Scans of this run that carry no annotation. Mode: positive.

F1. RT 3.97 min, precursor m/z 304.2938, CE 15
58.0627 (2); 91.0529 (38); 101.0308 (1); 106.0640 (2); 154.9163 (1); 157.0999 (1); 170.1329 (2); 173.2264 (1); 176.0887 (1); 178.9632 (1); 181.2273 (1); 187.0669 (1); 187.9775 (2); 188.8410 (1); 195.1091 (1); 212.2334 (56); 213.2357 (10); 214.1732 (1); 215.8910 (1); 226.0891 (1); 249.1989 (2); 259.8189 (1); 265.0141 (2); 266.9911 (1); 266.9985 (1); 288.7264 (2); 289.2655 (1); 304.2940 (100)

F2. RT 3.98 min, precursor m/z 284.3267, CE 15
93.0690 (4); 134.9414 (6); 182.0919 (9); 186.9714 (10); 227.1949 (10); 240.2222 (6); 251.0863 (10); 282.0049 (3); 284.3265 (100)

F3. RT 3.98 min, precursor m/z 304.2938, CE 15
58.0617 (1); 58.0646 (2); 65.0374 (2); 91.0530 (44); 92.0568 (1); 92.8884 (2); 149.0215 (1); 153.0546 (4); 154.0833 (1); 157.0643 (2); 172.8942 (1); 178.9601 (1); 190.1664 (1); 205.0102 (1); 210.2187 (1); 212.2330 (30); 213.2361 (5); 213.2497 (1); 215.2180 (1); 223.0334 (1); 241.0504 (1); 251.9677 (1); 266.9895 (1); 272.1967 (1); 276.9045 (2); 289.0978 (1); 290.0982 (1); 304.2942 (100)

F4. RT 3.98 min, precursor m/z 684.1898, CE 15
73.0464 (29); 147.0626 (31); 207.0289 (46); 208.0312 (7); 221.0813 (58); 222.0807 (7); 223.0856 (8); 266.9928 (37); 281.0418 (8); 282.0451 (5); 295.0942 (8); 324.9828 (9); 341.0109 (100); 342.0101 (53); 342.0189 (9); 343.0081 (22); 355.0626 (50); 356.0645 (11); 357.0628 (9); 400.9753 (12); 402.9787 (6); 429.0799 (89); 430.0795 (29); 431.0758 (21); 432.0791 (8); 475.0043 (10); 498.7879 (6); 684.1899 (49)

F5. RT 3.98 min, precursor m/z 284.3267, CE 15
98.9710 (2); 116.9265 (2); 150.0527 (3); 178.0637 (3); 188.1448 (2); 199.0347 (2); 201.1109 (5); 202.9625 (5); 204.9773 (6); 208.0981 (5); 209.0983 (3); 222.9338 (2); 242.0759 (2); 242.7343 (3); 243.0450 (2); 250.9757 (5); 267.9373 (2); 268.2903 (3); 284.3252 (100)

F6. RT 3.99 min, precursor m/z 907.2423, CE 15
73.0458 (19); 147.0635 (33); 207.0290 (18); 221.0790 (52); 222.0795 (12); 266.9943 (11); 281.0460 (68); 283.0423 (19); 297.0941 (13); 341.0098 (53); 342.0128 (55); 343.0109 (21); 355.0620 (91); 356.0627 (22); 357.0586 (23); 400.9728 (13); 429.0752 (35); 429.0845 (53); 430.0763 (32); 430.0868 (16); 431.0731 (15); 431.0836 (15); 581.5201 (13); 769.6696 (12); 812.5649 (14); 894.4467 (11); 896.2476 (15); 907.2382 (100)

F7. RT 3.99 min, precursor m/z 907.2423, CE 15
73.0458 (15); 147.0639 (40); 207.0290 (48); 208.7595 (10); 209.0235 (10); 221.0816 (93); 222.0786 (24); 266.9942 (25); 267.9967 (27); 281.0435 (60); 282.0444 (10); 295.0975 (12); 341.0079 (70); 342.0113 (60); 343.0053 (14); 343.0150 (15); 355.0634 (100); 356.0635 (26); 357.0584 (30); 358.0632 (12); 372.1690 (10); 429.0789 (88); 430.0811 (77); 431.0798 (38); 669.1102 (12); 698.6305 (10); 907.2332 (54); 907.2542 (20)

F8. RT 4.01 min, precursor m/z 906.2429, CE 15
73.0458 (10); 147.0632 (14); 207.0297 (17); 221.0791 (74); 257.7355 (12); 266.9926 (16); 281.0468 (49); 283.0437 (14); 295.1016 (9); 341.0120 (93); 342.0161 (56); 343.0081 (8); 355.0638 (100); 356.0639 (30); 357.0520 (9); 369.7843 (8); 415.0336 (12); 416.0312 (9); 429.0803 (45); 429.0888 (21); 430.0729 (11); 430.0823 (29); 431.0789 (20); 503.3872 (9); 515.6119 (11); 810.6817 (9); 834.2202 (8); 906.2412 (48)

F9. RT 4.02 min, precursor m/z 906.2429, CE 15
73.0453 (15); 147.0633 (16); 207.0275 (19); 207.0338 (14); 221.0806 (61); 222.0846 (10); 223.0789 (12); 266.9987 (21); 281.0426 (36); 281.0493 (26); 282.0475 (12); 341.0126 (80); 342.0122 (44); 355.0623 (100); 356.0645 (55); 357.0602 (11); 400.9776 (28); 415.0273 (10); 429.0803 (84); 430.0790 (47); 431.0789 (29); 432.0772 (9); 489.0390 (9); 503.0980 (9); 660.6618 (18); 862.2031 (12); 888.9498 (11); 906.2399 (70)

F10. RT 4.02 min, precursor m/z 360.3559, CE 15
91.0527 (9); 92.0568 (1); 105.8520 (1); 150.1300 (1); 182.0502 (1); 187.9340 (1); 194.9363 (1); 204.8182 (1); 222.8121 (1); 224.1565 (1); 268.2946 (36); 269.2974 (7); 270.3031 (1); 326.9850 (1); 334.1905 (1); 360.3558 (100)

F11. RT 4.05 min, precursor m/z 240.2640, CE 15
61.9172 (11); 93.0682 (4); 98.9726 (9); 107.0485 (10); 110.0939 (4); 136.0945 (5); 154.0443 (8); 155.0807 (13); 158.9724 (4); 171.9910 (7); 180.0997 (7); 181.0097 (7); 184.1009 (5); 197.0896 (14); 197.1048 (4); 201.1001 (6); 226.1037 (8); 226.1844 (7); 240.2658 (100)

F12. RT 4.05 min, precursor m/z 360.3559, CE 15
58.0631 (1); 91.0531 (10); 92.0567 (1); 107.0464 (1); 135.0785 (1); 152.0603 (1); 153.0879 (1); 268.2946 (40); 269.2965 (5); 269.3065 (1); 286.3046 (1); 304.8168 (1); 319.7202 (1); 360.3553 (100)

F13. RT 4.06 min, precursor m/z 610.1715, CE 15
147.0649 (25); 221.0801 (70); 222.0848 (10); 223.0781 (7); 240.8862 (7); 266.9952 (84); 267.9931 (9); 268.0015 (8); 268.9893 (7); 281.0461 (57); 282.0463 (23); 284.9995 (8); 326.9568 (11); 327.9638 (7); 355.0566 (43); 355.0643 (100); 356.0625 (26); 356.0703 (8); 357.0529 (11); 357.0630 (17); 371.0942 (9); 374.0851 (9); 380.2037 (11); 400.9749 (10); 400.9873 (13); 401.9756 (15); 416.0322 (20); 610.1727 (52)

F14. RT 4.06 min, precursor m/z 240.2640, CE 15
98.9721 (8); 103.0511 (6); 116.9863 (7); 126.0874 (7); 134.9389 (13); 140.9646 (13); 158.9755 (4); 190.9998 (13); 194.9927 (7); 195.0026 (8); 207.0242 (10); 227.1223 (7); 240.2632 (100)

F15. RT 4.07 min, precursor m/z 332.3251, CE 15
58.0643 (1); 91.0534 (16); 92.0569 (1); 240.2645 (47); 241.2684 (9); 332.3258 (100)

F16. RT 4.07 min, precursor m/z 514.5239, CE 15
58.0661 (3); 93.0685 (1); 240.2638 (23); 240.9162 (1); 241.2668 (6); 252.1167 (1); 255.0995 (1); 279.1654 (1); 296.3294 (1); 297.1238 (1); 326.1141 (1); 331.1209 (1); 333.1420 (2); 386.8146 (1); 410.6968 (1); 422.4633 (33); 422.7834 (2); 423.4682 (16); 424.3086 (1); 424.4695 (2); 427.1404 (2); 445.0331 (1); 448.1715 (2); 451.2026 (1); 497.3555 (1); 509.1262 (2); 509.8362 (1); 514.5242 (100)

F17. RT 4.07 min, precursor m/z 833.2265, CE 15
73.0462 (14); 147.0634 (17); 207.0274 (21); 208.0358 (9); 221.0788 (55); 227.1997 (9); 266.9904 (18); 281.0449 (74); 281.0525 (14); 282.0502 (17); 283.0406 (9); 299.0570 (8); 324.9814 (9); 326.9591 (8); 341.0097 (36); 341.0228 (22); 355.0609 (100); 355.0679 (29); 356.0657 (52); 357.0573 (14); 357.0671 (24); 402.9711 (8); 416.0269 (15); 429.0771 (13); 430.0809 (13); 489.0519 (7); 537.9958 (9); 833.2231 (59)

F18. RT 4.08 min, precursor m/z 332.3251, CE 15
58.0647 (1); 91.0528 (17); 92.0566 (1); 240.2644 (45); 241.2676 (8); 242.2673 (1); 242.2751 (1); 332.3254 (100)

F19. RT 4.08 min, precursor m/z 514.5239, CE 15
58.0644 (2); 98.9178 (2); 112.8936 (4); 165.0691 (1); 212.2330 (4); 226.2469 (5); 238.7794 (1); 240.2629 (16); 240.7438 (2); 241.2725 (4); 268.2941 (2); 313.0623 (2); 332.1306 (1); 336.7884 (2); 345.1365 (2); 346.7036 (2); 347.1402 (2); 359.3425 (2); 392.2547 (3); 400.1703 (2); 417.4033 (2); 421.8423 (1); 422.4634 (63); 422.5049 (1); 423.4674 (15); 423.4808 (2); 482.8037 (2); 514.5241 (100)

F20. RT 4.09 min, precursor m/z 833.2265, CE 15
147.0629 (19); 207.0263 (11); 207.0329 (16); 209.0268 (7); 221.0813 (40); 222.0787 (6); 222.0847 (6); 266.9956 (11); 268.9917 (5); 281.0464 (100); 282.0463 (12); 282.0540 (7); 283.0431 (7); 311.2448 (6); 326.9605 (12); 341.0120 (8); 355.0635 (77); 355.3620 (5); 356.0624 (60); 357.0607 (40); 400.9726 (14); 415.0274 (16); 415.0421 (7); 429.0783 (15); 547.9914 (5); 579.1179 (6); 816.4857 (5); 833.2268 (34)

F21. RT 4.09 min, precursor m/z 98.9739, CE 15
51.0109 (35); 53.9671 (59); 58.8904 (39); 58.9724 (41); 69.8835 (49); 70.8848 (52); 71.1020 (33); 81.0450 (50); 81.8899 (35); 90.8841 (56); 91.9729 (67); 92.8811 (96); 93.9242 (100)

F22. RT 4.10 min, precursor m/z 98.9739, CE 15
66.6656 (91); 70.7320 (100); 90.9119 (50)

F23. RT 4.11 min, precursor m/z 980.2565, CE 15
121.8309 (8); 147.0620 (12); 207.0292 (22); 221.0799 (34); 281.0456 (100); 282.0442 (11); 296.0979 (7); 299.2116 (8); 341.0122 (39); 342.0086 (8); 355.0632 (42); 356.0662 (25); 400.9852 (9); 415.0244 (10); 429.0732 (11); 429.0831 (17); 430.0832 (32); 431.0831 (8); 503.0973 (16); 505.1028 (7); 619.8132 (7); 684.1412 (8); 725.6765 (11); 749.5109 (10); 909.2411 (9); 955.5829 (9); 980.2499 (31); 980.2698 (14)

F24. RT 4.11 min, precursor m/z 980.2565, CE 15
147.0618 (24); 149.0451 (13); 207.0274 (34); 221.0800 (59); 281.0423 (47); 281.0486 (100); 282.0481 (19); 283.0445 (25); 327.9622 (18); 341.0039 (17); 341.0116 (65); 355.0636 (94); 356.0611 (29); 356.0690 (22); 357.0584 (23); 358.7227 (14); 415.0262 (44); 429.0716 (13); 429.0793 (50); 430.0843 (36); 431.0753 (19); 431.0834 (13); 503.0945 (20); 504.0962 (21); 506.0969 (13); 669.5135 (14); 878.8012 (14); 980.2495 (35)

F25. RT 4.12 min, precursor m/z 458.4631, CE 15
52.0530 (1); 57.0257 (1); 99.0090 (3); 142.0854 (1); 186.1055 (2); 198.2144 (2); 198.2207 (2); 212.2330 (18); 213.2370 (2); 221.1464 (2); 241.0575 (1); 242.9080 (1); 278.3083 (2); 294.1591 (2); 311.2883 (1); 334.7272 (1); 366.4037 (41); 367.2610 (1); 367.4048 (13); 368.4091 (4); 369.7487 (1); 374.3741 (2); 376.7394 (2); 429.0785 (2); 441.1026 (2); 441.1934 (1); 453.8829 (1); 458.4630 (100)

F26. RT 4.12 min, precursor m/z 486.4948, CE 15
58.0659 (1); 132.0851 (2); 180.0458 (2); 182.1835 (2); 184.0244 (2); 212.2334 (19); 213.2402 (1); 240.2658 (16); 241.2668 (3); 287.1276 (2); 288.2599 (2); 290.7863 (2); 311.1208 (3); 321.1327 (2); 336.3579 (2); 362.9824 (2); 394.4247 (10); 394.4327 (21); 394.4409 (8); 395.1667 (1); 395.4379 (13); 396.1354 (2); 396.1974 (2); 411.2153 (2); 416.1552 (5); 447.1646 (2); 454.3278 (2); 486.4923 (100)

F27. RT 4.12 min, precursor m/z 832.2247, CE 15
73.0462 (19); 147.0622 (6); 149.0402 (5); 149.0637 (5); 207.0268 (6); 221.0797 (36); 222.0828 (11); 266.9963 (27); 281.0457 (41); 282.0451 (12); 283.0458 (12); 326.9551 (9); 341.0102 (17); 342.0096 (13); 355.0626 (100); 356.0606 (20); 356.0694 (10); 357.0594 (17); 375.0175 (5); 400.9765 (6); 415.0343 (12); 416.0279 (9); 429.0768 (11); 431.0754 (5); 496.6039 (13); 503.1080 (5); 529.7632 (5); 832.2234 (34)

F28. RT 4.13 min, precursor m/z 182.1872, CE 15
60.9493 (14); 109.0737 (6); 150.0341 (10); 164.9843 (17); 182.1867 (100)

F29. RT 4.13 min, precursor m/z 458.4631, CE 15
72.0799 (2); 91.0512 (1); 96.9218 (2); 157.1003 (2); 177.0861 (1); 198.2182 (4); 212.2348 (22); 213.2339 (1); 213.2402 (1); 223.9377 (1); 235.1277 (2); 237.1281 (1); 239.0740 (1); 241.1128 (1); 299.9485 (2); 330.7503 (1); 333.1418 (2); 366.4026 (49); 366.6750 (1); 367.4009 (10); 367.4141 (2); 368.4149 (1); 369.4150 (4); 378.1448 (1); 389.7374 (1); 429.0843 (1); 452.1503 (1); 458.4618 (100)

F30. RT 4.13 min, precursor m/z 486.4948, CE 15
191.0459 (2); 196.8790 (2); 198.2189 (5); 212.2304 (6); 212.2364 (7); 213.2390 (7); 240.2644 (11); 243.2715 (3); 247.0358 (1); 248.8567 (2); 252.2431 (2); 260.1210 (2); 263.1128 (2); 290.2784 (2); 319.9821 (3); 371.1566 (2); 394.4335 (57); 395.4365 (20); 395.7791 (2); 396.4413 (3); 410.1893 (2); 417.2025 (2); 431.1383 (2); 432.9143 (3); 436.1451 (3); 452.4159 (4); 453.1875 (2); 486.4926 (100)

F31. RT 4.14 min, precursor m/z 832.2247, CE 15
73.0459 (5); 147.0656 (10); 207.0278 (18); 221.0806 (20); 222.0833 (6); 223.0798 (6); 266.9930 (30); 268.9922 (5); 281.0467 (67); 282.0470 (15); 326.9593 (7); 327.9550 (5); 341.0113 (29); 342.0087 (6); 355.0633 (100); 356.0633 (31); 357.0620 (19); 358.0698 (7); 400.9760 (5); 405.9016 (5); 415.0276 (14); 429.0820 (10); 430.0829 (6); 503.0964 (10); 504.0909 (5); 504.1011 (11); 646.5957 (5); 832.2224 (47)

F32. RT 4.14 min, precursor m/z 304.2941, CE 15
55.0359 (1); 58.0640 (2); 65.0382 (2); 78.9727 (4); 91.0525 (39); 92.0575 (2); 103.8551 (1); 110.0936 (2); 145.1045 (3); 155.1773 (1); 161.8241 (2); 164.1156 (2); 169.1174 (2); 212.2334 (67); 213.0848 (1); 213.2354 (11); 223.0358 (1); 227.1375 (2); 232.1109 (2); 242.7466 (1); 247.7317 (1); 248.9805 (2); 250.2177 (2); 250.9636 (1); 258.8828 (2); 284.2610 (1); 290.2071 (1); 304.2951 (100)

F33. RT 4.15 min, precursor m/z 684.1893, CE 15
73.0448 (9); 147.0623 (16); 148.0634 (8); 149.0437 (8); 207.0281 (28); 208.0311 (6); 221.0798 (38); 265.0135 (6); 266.9926 (18); 281.0450 (21); 295.1005 (9); 324.9800 (12); 326.9583 (5); 341.0126 (100); 342.0077 (20); 342.0151 (14); 343.0090 (18); 355.0629 (29); 356.0691 (6); 357.0598 (5); 400.9796 (16); 429.0789 (61); 430.0773 (12); 430.0851 (15); 431.0746 (16); 459.1009 (10); 469.4893 (5); 684.1868 (29)

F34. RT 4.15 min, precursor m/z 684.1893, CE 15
73.0457 (22); 147.0643 (16); 148.0626 (7); 207.0290 (32); 208.0260 (8); 221.0775 (28); 223.0580 (7); 223.0828 (4); 266.9924 (13); 281.0436 (20); 282.0464 (13); 324.9783 (8); 325.9800 (5); 341.0122 (100); 342.0126 (27); 343.0113 (22); 344.0091 (4); 355.0600 (33); 356.0669 (16); 357.0651 (6); 400.9788 (9); 401.9741 (8); 429.0793 (60); 430.0800 (20); 431.0795 (17); 532.2563 (5); 612.2911 (4); 684.1905 (36)

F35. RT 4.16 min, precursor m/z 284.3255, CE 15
62.0079 (4); 64.0333 (5); 66.0421 (6); 80.8812 (6); 84.0021 (13); 86.9214 (4); 110.0599 (4); 112.8982 (6); 134.8580 (5); 139.8937 (6); 162.1308 (4); 186.9715 (8); 188.0550 (7); 189.8047 (4); 204.9779 (4); 206.9676 (4); 209.2141 (7); 209.9813 (5); 223.1032 (6); 227.2211 (6); 228.1709 (4); 233.0786 (7); 250.9637 (8); 251.0498 (6); 252.0549 (5); 266.2098 (4); 271.1286 (4); 284.3263 (100)

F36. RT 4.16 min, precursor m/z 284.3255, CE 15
109.0743 (3); 116.9281 (6); 117.9298 (6); 130.0633 (3); 134.9395 (3); 136.0813 (2); 141.0620 (5); 154.8925 (2); 184.9538 (3); 190.2447 (5); 197.8637 (2); 199.0367 (3); 199.1414 (3); 204.9841 (2); 220.0723 (3); 227.1907 (3); 241.8458 (2); 243.1637 (3); 255.1071 (2); 264.2806 (3); 266.1491 (3); 268.2892 (5); 272.8703 (5); 282.2101 (2); 284.3264 (100)

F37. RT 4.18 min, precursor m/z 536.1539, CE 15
52.0169 (6); 95.0835 (4); 109.0852 (4); 132.0628 (6); 147.0618 (8); 167.0437 (6); 221.0809 (14); 260.7074 (5); 265.0156 (9); 281.0461 (100); 282.0449 (10); 283.0217 (5); 283.0392 (9); 283.0455 (13); 288.7849 (5); 326.9153 (6); 326.9598 (13); 333.9919 (5); 342.0095 (6); 398.1825 (7); 415.0227 (12); 416.0292 (5); 417.0199 (5); 503.0911 (5); 503.1015 (6); 504.1967 (6); 508.6726 (6); 524.4733 (5)

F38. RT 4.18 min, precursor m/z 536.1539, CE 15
109.0989 (10); 112.8936 (20); 147.0642 (68); 148.0624 (12); 149.0451 (11); 155.9334 (8); 208.0265 (9); 224.0599 (10); 248.9796 (17); 250.9789 (8); 265.0168 (13); 267.0136 (13); 281.0456 (100); 282.0404 (12); 282.0480 (9); 283.0426 (12); 320.7596 (16); 326.9604 (27); 328.9584 (20); 341.0123 (21); 366.8488 (20); 401.0191 (11); 415.0249 (22); 416.0196 (21); 462.4561 (10); 473.7814 (12); 501.0634 (13); 528.4709 (11)

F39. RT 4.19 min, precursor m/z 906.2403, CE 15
73.0462 (27); 207.0285 (46); 208.0259 (14); 221.0735 (14); 221.0796 (72); 266.9943 (41); 281.0442 (98); 282.0452 (38); 295.1005 (14); 341.0099 (42); 342.0104 (30); 342.0187 (14); 343.0107 (28); 355.0612 (60); 355.0695 (51); 356.0616 (42); 357.0531 (14); 357.0587 (34); 358.0598 (16); 358.1570 (13); 400.9764 (40); 429.0793 (100); 430.0781 (17); 431.0800 (29); 474.2484 (16); 503.0939 (14); 833.7404 (15); 906.2434 (92)

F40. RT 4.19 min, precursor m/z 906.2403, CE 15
147.0637 (10); 207.0275 (35); 208.0263 (7); 215.8891 (7); 216.1351 (7); 221.0801 (71); 222.0828 (12); 266.9932 (26); 267.9946 (21); 268.9875 (9); 281.0449 (48); 282.0457 (17); 341.0122 (78); 342.0083 (11); 342.0164 (17); 355.0624 (100); 356.0659 (20); 357.0574 (13); 415.0286 (14); 416.0277 (13); 429.0811 (71); 430.0779 (31); 431.0794 (27); 463.0005 (7); 465.8981 (7); 661.4557 (13); 704.4938 (7); 906.2396 (43)

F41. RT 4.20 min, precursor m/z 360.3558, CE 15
65.0371 (1); 91.0529 (14); 92.0551 (1); 119.1100 (1); 133.1757 (1); 137.8590 (1); 163.0766 (1); 202.0419 (1); 242.2068 (1); 245.0287 (1); 251.8674 (1); 263.1640 (1); 268.2943 (33); 269.2988 (9); 270.3073 (1); 289.2837 (1); 294.2491 (1); 313.0215 (1); 325.1362 (1); 350.2599 (1); 355.7225 (1); 360.3556 (100)

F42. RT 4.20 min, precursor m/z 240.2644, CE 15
91.0547 (12); 123.9869 (20); 140.9647 (8); 141.1459 (13); 141.9655 (5); 168.9838 (6); 174.0965 (17); 182.0983 (15); 188.1047 (22); 213.0552 (5); 223.1064 (6); 226.9879 (8); 236.1665 (11); 240.2657 (100)

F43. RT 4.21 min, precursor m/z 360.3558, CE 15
58.0636 (1); 91.0534 (10); 92.0569 (1); 128.1032 (2); 153.0858 (1); 255.2850 (1); 268.2940 (31); 269.2972 (11); 270.2974 (1); 339.7641 (1); 346.1677 (1); 360.3547 (100)

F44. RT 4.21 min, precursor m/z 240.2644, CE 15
95.0851 (8); 100.9343 (5); 103.0516 (4); 116.9280 (10); 121.0367 (4); 150.0740 (9); 155.0598 (6); 157.0588 (9); 158.0702 (6); 158.9737 (5); 162.9060 (7); 172.0490 (13); 186.1038 (7); 199.0899 (6); 202.0604 (6); 213.0296 (9); 213.1122 (5); 225.0315 (18); 226.1302 (3); 240.2637 (100)

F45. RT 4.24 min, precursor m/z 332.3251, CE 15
58.0643 (1); 91.0530 (16); 92.0585 (1); 240.2643 (43); 241.2674 (7); 332.3250 (100)

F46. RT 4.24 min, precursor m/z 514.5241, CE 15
58.0643 (2); 91.0529 (1); 105.0700 (1); 106.0748 (2); 121.0595 (1); 212.2328 (1); 226.2442 (1); 226.2506 (1); 240.2641 (21); 241.2663 (4); 242.2703 (1); 264.2944 (2); 320.1230 (1); 330.3114 (1); 336.1411 (1); 347.1520 (3); 380.8228 (1); 385.1996 (1); 422.4638 (28); 423.4681 (11); 424.4657 (4); 424.4803 (2); 436.3546 (1); 454.7136 (1); 466.3741 (1); 467.0451 (1); 486.1583 (1); 514.5250 (100)

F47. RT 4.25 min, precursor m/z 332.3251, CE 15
91.0532 (15); 92.0563 (1); 240.2641 (40); 241.2679 (7); 332.3252 (100)

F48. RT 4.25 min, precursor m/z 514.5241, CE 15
91.0532 (2); 96.9187 (2); 124.8910 (1); 134.0945 (1); 226.2510 (1); 227.2440 (2); 240.2645 (17); 241.2680 (5); 244.1014 (1); 254.0890 (3); 264.0575 (1); 268.2953 (2); 304.1335 (1); 323.6757 (2); 338.9921 (1); 340.6997 (1); 342.1483 (1); 345.1289 (1); 411.6615 (1); 422.4624 (38); 422.4722 (9); 423.4653 (8); 424.4715 (2); 426.1577 (1); 445.9347 (2); 462.6596 (1); 480.5709 (2); 514.5243 (100)

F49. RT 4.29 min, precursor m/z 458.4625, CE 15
58.0657 (1); 91.0513 (1); 125.9596 (2); 173.1127 (1); 175.1042 (1); 212.2325 (10); 246.1259 (2); 248.0692 (1); 252.0367 (1); 262.1047 (1); 268.2929 (1); 298.7395 (2); 330.6817 (1); 345.1701 (1); 357.0797 (1); 362.7411 (1); 366.4024 (40); 366.8961 (1); 367.0121 (1); 367.1515 (2); 367.4100 (8); 368.4099 (2); 371.0553 (2); 396.8635 (2); 400.2307 (1); 402.1687 (1); 408.6752 (1); 458.4637 (100)

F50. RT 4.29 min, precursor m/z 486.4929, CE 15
58.0656 (1); 91.0538 (3); 168.8759 (1); 209.0829 (4); 212.2331 (6); 212.2397 (4); 212.8737 (2); 213.2349 (3); 226.2448 (1); 240.2604 (3); 241.2621 (2); 242.2705 (4); 243.0954 (1); 295.0966 (1); 320.1151 (2); 321.1248 (2); 372.0426 (2); 374.0166 (1); 394.4341 (34); 395.1668 (1); 395.4343 (15); 397.2580 (1); 412.1369 (1); 440.1984 (1); 451.3419 (3); 454.2159 (2); 484.2899 (2); 486.4937 (100)

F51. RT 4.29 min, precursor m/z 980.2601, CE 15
73.0455 (10); 147.0641 (18); 149.0458 (10); 207.0290 (25); 221.0816 (76); 222.0846 (11); 266.9918 (8); 266.9976 (11); 281.0464 (100); 282.0477 (19); 283.0411 (12); 341.0096 (53); 342.0163 (18); 355.0610 (64); 355.2464 (9); 356.0647 (39); 415.0287 (22); 429.0834 (45); 431.0712 (8); 489.0463 (8); 503.0946 (14); 503.1074 (12); 504.0967 (19); 516.9429 (9); 873.4113 (9); 946.6147 (8); 980.2488 (49); 980.2741 (18)

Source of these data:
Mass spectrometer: Waters SYNAPT G2-S
